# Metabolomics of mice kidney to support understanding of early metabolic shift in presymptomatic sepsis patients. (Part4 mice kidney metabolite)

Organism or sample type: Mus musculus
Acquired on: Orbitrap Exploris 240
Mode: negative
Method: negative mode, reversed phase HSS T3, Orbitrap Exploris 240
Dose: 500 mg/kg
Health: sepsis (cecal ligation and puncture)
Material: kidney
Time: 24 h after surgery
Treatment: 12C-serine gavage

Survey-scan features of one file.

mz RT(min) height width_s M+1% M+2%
314.948 5.58 5.3e4 3 - -
326.992 5.58 5.0e4 4 - -
511.108 5.60 3.8e5 3 - -
501.080 5.60 1.8e5 3 - -
361.105 5.60 1.3e5 3 - -
414.002 5.60 9.4e4 3 - -
324.095 5.60 9.2e4 2 - -
359.194 5.60 8.5e4 3 - -
455.933 5.60 7.9e4 4 - -
379.034 5.60 7.1e4 3 - -
630.866 5.60 6.2e4 5 - -
369.004 5.60 6.2e4 3 - -
337.009 5.60 5.4e4 3 - -
346.162 5.60 4.9e4 5 - -
392.035 5.61 2.7e5 3 14 -
382.006 5.61 2.1e5 3 - -
298.966 5.61 1.9e5 5 - -
371.977 5.61 1.5e5 3 - -
403.973 5.61 1.5e5 3 29 63
288.937 5.61 1.3e5 5 - -
376.981 5.61 1.2e5 4 - -
373.974 5.61 1.1e5 3 - -
290.934 5.61 1.0e5 5 - -
384.002 5.61 7.8e4 3 - -
424.031 5.61 6.7e4 3 - -
326.911 5.61 6.5e4 3 - -
300.963 5.61 6.3e4 5 - -
422.987 5.61 6.0e4 2 - -
324.913 5.61 6.0e4 5 - -
641.377 5.61 5.6e4 3 - -
321.972 5.61 5.3e4 4 - -
286.177 5.62 2.3e5 3 - -
357.089 5.62 1.1e5 3 - -
123.902 5.62 9.8e4 12 - -
227.997 5.62 6.6e4 3 - -
129.867 5.62 6.5e4 10 - -
400.170 5.62 5.3e4 3 - -
158.908 5.62 5.0e4 5 - -
137.899 5.63 2.7e5 12 - -
227.894 5.63 2.7e5 12 - -
258.146 5.63 2.4e5 5 9 -
211.918 5.63 1.7e5 12 - -
216.981 5.63 7.9e4 4 - -
304.097 5.63 7.6e4 3 - -
233.012 5.63 6.8e4 3 - -
511.793 5.63 6.6e4 12 - -
213.915 5.63 6.4e4 11 - -
163.941 5.63 5.7e4 13 - -
199.899 5.63 5.2e4 11 - -
465.787 5.63 5.0e4 26 - -
217.866 5.64 3.6e5 11 - -
127.870 5.64 3.2e5 11 - -
207.931 5.64 2.1e5 12 - -
229.874 5.64 2.0e5 12 - -
239.903 5.64 1.6e5 12 - -
197.902 5.64 1.3e5 12 - -
336.018 5.64 9.0e4 3 - -
346.047 5.64 8.6e4 3 - -
189.858 5.64 8.3e4 33 - -
325.990 5.64 8.1e4 2 - -
149.887 5.64 6.3e4 10 - -
219.863 5.64 6.0e4 12 - -
238.875 5.64 5.7e4 11 - -
133.907 5.64 5.2e4 9 - -
293.114 5.65 4.0e5 3 14 -
102.949 5.65 2.4e5 7 - -
332.183 5.65 1.2e5 3 - -
221.842 5.65 1.2e5 11 - -
168.836 5.65 9.1e4 12 - -
288.157 5.65 8.2e4 5 - -
257.913 5.65 7.6e4 12 - -
231.871 5.65 7.3e4 12 - -
432.003 5.65 6.6e4 3 - -
240.855 5.65 5.9e4 12 - -
148.879 5.65 5.1e4 13 - -
246.992 5.66 1.5e5 5 - -
152.035 5.66 1.2e5 2 - -
316.188 5.66 1.1e5 3 - -
415.231 5.66 9.2e4 3 - -
342.963 5.66 7.0e4 2 - -
332.934 5.66 6.5e4 3 - -
424.058 5.68 1.7e5 3 - -
317.126 5.68 1.7e5 3 - -
230.103 5.68 1.7e5 4 10 -
396.127 5.68 1.7e5 2 - -
404.000 5.68 1.6e5 3 - -
414.029 5.68 1.4e5 3 - -
238.075 5.68 1.3e5 3 - -
405.997 5.68 8.7e4 3 - -
344.183 5.68 8.6e4 3 - -
459.221 5.68 8.3e4 3 - -
379.060 5.68 6.4e4 3 - -
187.109 5.69 4.0e5 3 - -
306.008 5.69 2.3e5 3 - -
316.036 5.69 2.0e5 3 - -
341.984 5.69 1.9e5 3 - -
331.112 5.69 1.0e5 2 - -
308.005 5.69 7.8e4 3 - -
272.162 5.69 7.0e4 3 - -
285.107 5.69 5.8e4 3 - -
399.273 5.69 5.0e4 3 - -
307.016 5.69 5.0e4 3 - -
343.981 5.70 1.0e5 3 - -
360.178 5.70 8.5e4 3 - -
748.436 5.70 7.7e4 3 - -
329.183 5.70 5.3e4 3 - -
339.838 5.70 5.2e4 33 - -
246.098 5.71 4.0e5 3 - -
256.955 5.71 1.0e5 12 - -
126.881 5.72 2.1e5 12 - -
219.845 5.72 1.9e5 11 - -
205.840 5.72 1.8e5 11 - -
332.183 5.72 1.8e5 3 - -
207.837 5.72 1.7e5 12 - -
238.858 5.72 9.0e4 10 - -
163.847 5.72 8.0e4 11 - -
197.808 5.72 7.5e4 12 - -
161.850 5.72 7.2e4 10 - -
257.819 5.72 6.4e4 12 - -
231.135 5.73 2.2e5 3 10 -
208.065 5.73 2.1e5 3 - -
346.162 5.73 1.3e5 3 - -
248.887 5.73 7.2e4 10 - -
255.822 5.73 6.9e4 12 - -
209.834 5.73 5.9e4 13 - -
248.904 5.73 5.2e4 12 - -
255.900 5.74 1.5e5 3 - -
128.878 5.74 1.4e5 12 - -
217.018 5.74 1.2e5 3 - -
257.897 5.74 9.9e4 3 - -
265.929 5.74 9.7e4 3 - -
389.053 5.74 7.3e4 3 - -
87.045 5.74 7.1e4 3 - -
368.995 5.74 7.0e4 3 - -
275.957 5.74 6.9e4 3 - -
379.024 5.74 6.1e4 3 - -
344.055 5.74 4.9e4 3 - -
371.266 5.75 2.5e5 3 19 -
183.848 5.75 1.9e5 10 - -
712.473 5.75 1.4e5 3 38 -
170.833 5.75 1.3e5 13 - -
157.872 5.75 1.3e5 35 - -
187.861 5.75 1.2e5 33 - -
826.930 5.75 8.2e4 4 101 -
172.830 5.75 7.7e4 12 - -
195.811 5.75 6.0e4 11 - -
188.093 5.77 6.9e4 3 - -
321.007 5.77 6.8e4 3 - -
346.112 5.77 6.2e4 3 - -
232.119 5.78 3.4e5 3 - -
279.135 5.78 2.5e5 3 - -
277.119 5.78 9.9e4 4 - -
274.093 5.78 8.0e4 3 - -
357.214 5.78 7.9e4 3 - -
471.294 5.78 7.2e4 3 - -
273.109 5.78 6.8e4 3 - -
317.020 5.79 3.1e5 4 - -
102.949 5.79 2.6e5 5 - -
301.026 5.79 2.0e5 3 - -
378.945 5.79 1.6e5 3 - -
380.942 5.79 1.6e5 3 - -
329.998 5.79 1.3e5 4 - -
174.077 5.79 1.1e5 3 - -
421.209 5.79 1.1e5 3 - -
146.082 5.79 1.0e5 3 - -
290.115 5.79 9.5e4 3 - -
385.008 5.79 9.3e4 5 - -
365.974 5.79 9.0e4 3 - -
313.026 5.79 8.7e4 3 - -
346.962 5.79 8.0e4 3 - -
351.970 5.79 7.4e4 3 - -
380.183 5.79 6.8e4 4 - -
329.183 5.79 5.6e4 4 - -
340.972 5.79 5.3e4 3 - -
354.078 5.79 5.2e4 3 - -
709.236 5.80 4.0e5 3 60 -
272.023 5.80 3.2e5 3 - -
281.099 5.80 2.8e5 3 13 -
318.029 5.80 2.6e5 3 - -
254.080 5.80 2.1e5 3 - -
286.091 5.80 1.9e5 3 - -
309.997 5.80 1.8e5 3 - -
528.097 5.80 1.7e5 3 - -
288.067 5.80 1.6e5 4 - -
461.172 5.80 1.6e5 3 - -
543.108 5.80 1.3e5 3 - -
529.106 5.80 1.3e5 3 - -
445.200 5.80 1.3e5 3 - -
244.100 5.80 1.2e5 3 - -
530.168 5.80 1.1e5 3 - -
353.967 5.80 1.1e5 3 - -
304.996 5.80 1.1e5 4 - -
566.145 5.80 9.8e4 3 - -
459.196 5.80 9.7e4 3 - -
366.982 5.80 9.6e4 3 - -
417.953 5.80 9.5e4 3 - -
386.016 5.80 8.9e4 3 - -
219.101 5.80 8.0e4 3 - -
488.130 5.80 7.8e4 3 - -
194.046 5.80 7.7e4 3 - -
